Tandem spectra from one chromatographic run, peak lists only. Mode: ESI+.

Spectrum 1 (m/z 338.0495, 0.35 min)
71.0342, 20 / 73.0302, 5 / 88.0594, 17 / 90.0563, 3 / 105.0835, 4 / 177.0328, 100 / 179.0299, 97 / 194.0586, 3 / 232.0308, 8 / 285.0308, 15

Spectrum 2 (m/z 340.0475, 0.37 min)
71.0386, 15 / 73.0354, 7 / 88.0642, 12 / 90.0612, 7 / 177.0429, 34 / 179.0398, 100 / 181.0372, 34 / 234.0415, 5 / 285.0443, 5 / 287.0412, 12

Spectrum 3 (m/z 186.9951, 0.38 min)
104.9870, 100 / 112.8902, 45

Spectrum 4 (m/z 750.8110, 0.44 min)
276.9176, 37 / 292.8730, 84 / 308.8501, 55 / 316.9220, 71 / 456.8755, 37 / 472.8574, 57 / 554.8599, 26 / 570.8291, 44 / 733.4938, 60 / 750.8019, 100

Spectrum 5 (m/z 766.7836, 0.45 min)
292.8793, 54 / 308.8430, 38 / 472.8241, 14 / 472.8646, 54 / 488.8262, 99 / 570.8333, 100 / 586.7983, 87 / 668.7914, 21 / 668.8177, 21 / 766.7823, 23

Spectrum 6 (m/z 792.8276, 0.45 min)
316.9163, 44 / 318.9140, 46 / 498.8905, 33 / 514.8741, 56 / 514.8959, 39 / 596.8802, 100 / 612.8691, 44 / 634.8037, 42 / 694.8480, 42 / 732.7762, 93

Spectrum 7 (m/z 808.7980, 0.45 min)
176.8764, 56 / 236.9167, 47 / 316.9292, 39 / 332.9037, 84 / 334.8889, 64 / 416.8814, 36 / 530.8375, 96 / 610.8684, 43 / 612.8303, 54 / 808.8029, 100

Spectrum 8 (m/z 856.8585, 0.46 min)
300.9522, 46 / 316.9181, 51 / 480.9079, 32 / 562.9352, 34 / 578.8900, 92 / 578.9109, 52 / 594.8661, 47 / 660.9211, 68 / 676.8857, 100 / 758.8617, 98

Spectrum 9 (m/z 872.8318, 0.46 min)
136.9353, 14 / 300.9458, 30 / 332.8874, 7 / 398.9145, 39 / 594.8680, 100 / 774.8323, 65 / 872.8406, 46

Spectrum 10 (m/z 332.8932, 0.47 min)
136.9400, 100 / 214.8509, 3 / 234.9178, 83 / 272.9426, 8 / 332.8967, 28

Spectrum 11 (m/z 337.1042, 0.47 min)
138.9388, 22 / 176.8737, 6 / 178.8694, 9 / 238.9060, 6 / 254.9737, 20 / 255.0628, 5 / 277.0543, 6 / 279.0901, 6 / 292.8802, 6 / 337.1069, 100

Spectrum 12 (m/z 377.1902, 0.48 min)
112.8959, 6 / 136.9403, 19 / 136.9773, 35 / 256.9661, 21 / 278.9488, 11 / 290.8830, 7 / 294.8722, 6 / 294.9320, 61 / 332.9564, 6 / 377.1944, 100

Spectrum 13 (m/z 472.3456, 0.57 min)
189.1460, 12 / 278.2053, 8 / 278.2242, 8 / 383.2953, 10 / 401.3130, 10 / 419.3138, 13 / 437.2859, 8 / 437.3293, 41 / 455.3423, 13 / 472.3436, 100

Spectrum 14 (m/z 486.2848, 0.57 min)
55.0569, 1 / 100.1130, 26 / 101.0918, 1 / 121.0721, 1 / 189.1451, 2 / 267.1245, 2 / 387.1736, 5 / 469.3360, 7 / 469.3622, 2 / 486.2818, 100

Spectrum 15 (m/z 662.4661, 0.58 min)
276.2291, 7 / 387.1857, 16 / 404.2006, 2 / 426.1415, 4 / 456.1640, 6 / 645.4288, 13 / 662.4673, 100

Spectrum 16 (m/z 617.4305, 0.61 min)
145.1250, 5 / 177.1077, 6 / 189.1487, 7 / 425.1277, 9 / 425.1460, 5 / 453.1750, 7 / 467.1968, 15 / 557.2039, 7 / 608.9090, 9 / 617.4307, 100

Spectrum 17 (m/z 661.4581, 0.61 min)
89.0576, 4 / 133.0876, 10 / 189.1026, 2 / 425.1363, 33 / 467.1959, 52 / 483.1555, 6 / 518.3739, 6 / 599.2520, 13 / 652.9509, 10 / 661.4519, 100

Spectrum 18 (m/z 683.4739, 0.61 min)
133.0954, 4 / 279.0980, 5 / 280.0899, 12 / 379.2587, 15 / 427.1407, 12 / 437.1953, 39 / 447.2981, 4 / 467.2007, 12 / 683.4788, 100

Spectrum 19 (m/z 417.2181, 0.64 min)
91.0538, 2 / 117.0719, 4 / 119.0515, 2 / 119.0858, 90 / 120.0892, 56 / 121.0934, 16 / 133.0664, 4 / 135.0768, 5 / 399.1914, 5 / 417.2166, 100

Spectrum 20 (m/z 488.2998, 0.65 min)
74.0979, 17 / 119.0863, 17 / 415.2085, 4 / 415.2266, 3 / 471.3242, 2 / 471.3487, 6 / 488.2999, 100

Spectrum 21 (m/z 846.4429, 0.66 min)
119.0862, 12 / 135.0811, 4 / 281.1389, 8 / 415.2108, 100 / 432.2378, 40 / 846.4411, 15

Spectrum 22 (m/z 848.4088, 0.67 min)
119.0860, 17 / 120.0892, 6 / 281.1387, 6 / 282.1413, 4 / 415.2115, 69 / 416.2154, 100 / 417.2187, 63 / 432.2383, 31 / 433.2415, 50 / 434.2446, 32

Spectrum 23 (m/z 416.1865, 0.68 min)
91.0546, 3 / 119.0857, 100 / 120.0890, 58 / 135.0800, 4 / 136.0833, 3

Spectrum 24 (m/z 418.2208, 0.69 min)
117.0653, 3 / 119.0847, 50 / 120.0883, 59 / 121.0696, 4 / 121.0916, 25 / 122.0955, 2 / 135.0804, 7 / 137.0823, 9 / 383.1991, 4 / 418.2177, 100

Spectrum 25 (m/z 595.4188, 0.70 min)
145.1213, 6 / 181.1689, 7 / 203.1617, 4 / 377.1712, 10 / 437.2159, 4 / 535.1567, 81 / 535.1982, 8 / 578.1304, 54 / 586.9092, 16 / 595.4222, 100

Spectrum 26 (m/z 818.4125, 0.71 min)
119.0854, 12 / 135.0790, 2 / 267.1201, 2 / 281.1314, 10 / 387.1763, 11 / 404.2073, 11 / 415.2088, 100 / 432.2140, 3 / 432.2398, 32 / 818.4161, 21

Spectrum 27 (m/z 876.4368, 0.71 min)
119.0856, 11 / 194.1177, 22 / 415.2096, 85 / 416.2127, 14 / 432.2387, 31 / 445.2114, 100 / 460.2700, 33 / 461.2751, 49 / 462.2743, 35 / 876.4391, 12

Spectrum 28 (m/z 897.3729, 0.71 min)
453.1662, 100 / 455.1602, 9 / 483.1681, 67 / 483.2370, 4 / 483.2516, 7 / 897.3638, 5

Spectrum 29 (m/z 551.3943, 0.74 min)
133.0856, 3 / 145.1220, 3 / 159.1379, 3 / 453.1674, 100 / 474.1360, 4 / 491.1266, 5 / 513.1641, 3 / 534.1518, 9 / 542.8807, 9 / 551.3958, 52

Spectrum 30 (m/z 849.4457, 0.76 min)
119.0852, 20 / 415.2100, 52 / 416.2131, 100 / 417.2172, 96 / 418.2199, 48 / 432.2367, 21 / 433.2401, 42 / 434.2452, 41 / 435.2451, 21 / 849.4517, 45

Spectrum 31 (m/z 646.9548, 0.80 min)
59.0502, 2 / 89.0592, 4 / 133.0842, 4 / 147.1034, 4 / 159.1380, 3 / 177.1141, 2 / 233.0809, 2 / 453.1696, 89 / 638.4495, 5 / 646.9600, 100

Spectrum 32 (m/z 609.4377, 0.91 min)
116.9676, 7 / 195.0356, 100 / 437.1943, 2 / 600.9243, 6 / 609.4375, 49

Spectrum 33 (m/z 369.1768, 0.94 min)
55.0544, 5 / 83.0497, 17 / 147.1200, 3 / 175.0158, 10 / 257.0519, 10 / 313.1194, 100 / 318.1640, 3 / 334.2445, 4 / 350.8960, 4 / 352.2421, 3

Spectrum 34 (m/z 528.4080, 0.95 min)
159.1372, 6 / 173.1555, 3 / 263.1852, 3 / 415.2107, 3 / 471.1361, 4 / 472.1340, 16 / 493.3914, 4 / 511.3640, 4 / 511.3889, 16 / 528.4108, 100

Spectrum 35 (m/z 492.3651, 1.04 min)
184.0736, 17 / 251.0437, 40 / 307.1080, 32 / 363.1581, 16 / 363.1759, 86 / 419.2294, 67 / 475.2236, 16 / 475.2929, 100 / 483.8707, 25 / 492.3623, 81

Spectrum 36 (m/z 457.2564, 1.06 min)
59.0616, 33 / 133.0954, 6 / 147.0732, 10 / 161.1291, 42 / 256.9692, 13 / 314.9962, 5 / 337.2010, 64 / 396.9964, 22 / 457.2519, 100

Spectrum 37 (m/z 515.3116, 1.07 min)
59.0630, 11 / 119.0835, 5 / 515.3144, 100

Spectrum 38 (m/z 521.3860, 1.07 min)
89.0624, 7 / 165.0375, 4 / 448.1676, 16 / 504.2326, 100 / 512.8743, 42 / 521.3849, 64

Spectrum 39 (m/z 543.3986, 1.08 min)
59.0621, 8 / 184.0716, 47 / 184.0887, 15 / 185.0789, 22 / 423.1341, 15 / 525.3271, 10 / 526.1685, 10 / 526.1860, 26 / 534.8827, 14 / 543.3912, 100

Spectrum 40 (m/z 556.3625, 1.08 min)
100.1127, 12 / 119.0868, 6 / 263.1187, 5 / 371.2405, 9 / 426.1151, 6 / 439.2535, 8 / 457.2466, 19 / 521.4203, 13 / 539.4265, 12 / 556.3604, 100

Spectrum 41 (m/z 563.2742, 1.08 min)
59.0629, 9 / 195.0331, 15 / 503.1303, 2 / 563.2715, 100

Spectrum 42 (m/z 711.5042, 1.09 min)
87.1005, 2 / 159.1371, 2 / 177.1072, 1 / 711.5043, 100

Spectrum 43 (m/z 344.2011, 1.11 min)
98.9815, 3 / 129.0724, 7 / 152.0641, 3 / 207.1142, 4 / 215.0211, 6 / 242.9791, 3 / 285.9052, 4 / 326.2493, 6 / 327.0771, 100 / 344.2024, 65

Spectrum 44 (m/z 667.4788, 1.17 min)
101.0919, 3 / 133.0855, 3 / 145.1254, 7 / 161.1148, 5 / 388.2360, 11 / 473.2753, 18 / 650.2986, 7 / 658.4777, 10 / 658.9704, 21 / 667.4819, 100

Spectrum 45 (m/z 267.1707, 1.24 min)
80.9764, 4 / 98.9840, 100 / 133.0636, 2 / 155.0431, 27 / 211.1068, 32

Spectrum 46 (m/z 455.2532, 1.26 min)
59.0626, 85 / 59.0856, 4 / 374.9997, 10 / 395.2218, 5 / 446.8335, 11 / 455.2528, 100

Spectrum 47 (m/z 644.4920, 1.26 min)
59.0519, 2 / 133.0804, 2 / 159.1322, 2 / 173.1507, 2 / 231.2031, 3 / 318.3235, 1 / 526.2575, 4 / 582.2811, 12 / 627.4608, 12 / 644.4925, 100

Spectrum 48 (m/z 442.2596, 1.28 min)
59.0516, 3 / 117.0859, 5 / 119.0905, 3 / 133.0664, 6 / 135.0804, 4 / 263.1295, 23 / 263.2346, 3 / 367.2653, 4 / 397.2018, 100 / 425.3106, 12

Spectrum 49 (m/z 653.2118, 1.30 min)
59.0628, 15 / 89.0688, 6 / 147.1015, 6 / 159.1362, 4 / 160.1437, 4 / 358.2244, 2 / 532.9199, 5 / 593.2953, 11 / 616.1833, 15 / 653.2069, 100

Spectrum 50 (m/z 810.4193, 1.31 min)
397.1962, 6 / 616.1777, 100 / 793.5350, 4

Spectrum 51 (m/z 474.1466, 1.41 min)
59.0621, 6 / 191.1412, 5 / 195.0434, 3 / 254.9514, 4 / 417.0862, 45 / 433.1186, 100 / 439.3224, 23 / 451.1165, 19 / 451.1382, 6 / 474.1400, 54

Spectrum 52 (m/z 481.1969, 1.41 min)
224.0626, 13 / 275.0098, 5 / 332.9743, 16 / 481.1936, 100

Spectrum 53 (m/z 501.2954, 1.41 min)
59.0621, 51 / 433.1335, 4 / 501.2895, 100

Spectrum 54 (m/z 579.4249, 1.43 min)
104.1083, 3 / 184.0726, 10 / 185.0754, 4 / 452.1696, 8 / 503.3288, 3 / 520.3420, 11 / 521.3407, 100 / 562.2735, 15 / 570.9154, 4 / 579.4261, 24

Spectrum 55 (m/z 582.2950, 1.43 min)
104.1054, 4 / 195.0365, 1 / 343.2023, 1 / 388.2130, 4 / 523.2147, 18 / 523.2442, 3 / 547.4420, 3 / 550.8071, 1 / 565.4255, 3 / 582.2917, 100

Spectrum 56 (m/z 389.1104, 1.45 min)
116.9677, 22 / 134.9765, 6 / 152.9873, 3 / 195.0363, 100 / 207.0334, 3 / 223.0661, 2 / 281.0574, 4 / 329.0117, 5 / 371.0540, 17

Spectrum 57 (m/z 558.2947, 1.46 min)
104.1076, 7 / 319.1962, 3 / 499.2157, 18 / 499.2405, 5 / 502.2498, 4 / 505.0720, 3 / 523.4215, 4 / 541.3939, 2 / 549.3988, 9 / 558.2957, 100

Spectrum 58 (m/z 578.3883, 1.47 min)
104.1063, 6 / 184.0761, 13 / 395.1004, 21 / 451.1675, 61 / 455.1921, 5 / 502.3099, 6 / 520.3432, 100 / 561.2711, 45 / 561.2976, 13 / 561.4194, 13

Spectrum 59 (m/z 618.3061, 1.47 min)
104.1063, 5 / 319.1964, 10 / 337.2149, 2 / 443.1985, 2 / 455.1854, 3 / 499.2117, 3 / 502.2640, 9 / 558.2663, 4 / 558.2968, 18 / 618.3048, 100

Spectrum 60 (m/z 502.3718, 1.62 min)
133.0853, 11 / 165.0892, 7 / 177.1053, 4 / 271.1610, 3 / 291.2425, 5 / 359.2112, 5 / 439.3246, 26 / 485.2869, 8 / 485.3470, 30 / 502.3687, 100

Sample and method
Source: Homo sapiens
Sample: method: positive mode; time: baseline; treatment: before aromatase inhibitor therapy; material: serum; clinical group: no significant arthralgia, stayed on therapy
Data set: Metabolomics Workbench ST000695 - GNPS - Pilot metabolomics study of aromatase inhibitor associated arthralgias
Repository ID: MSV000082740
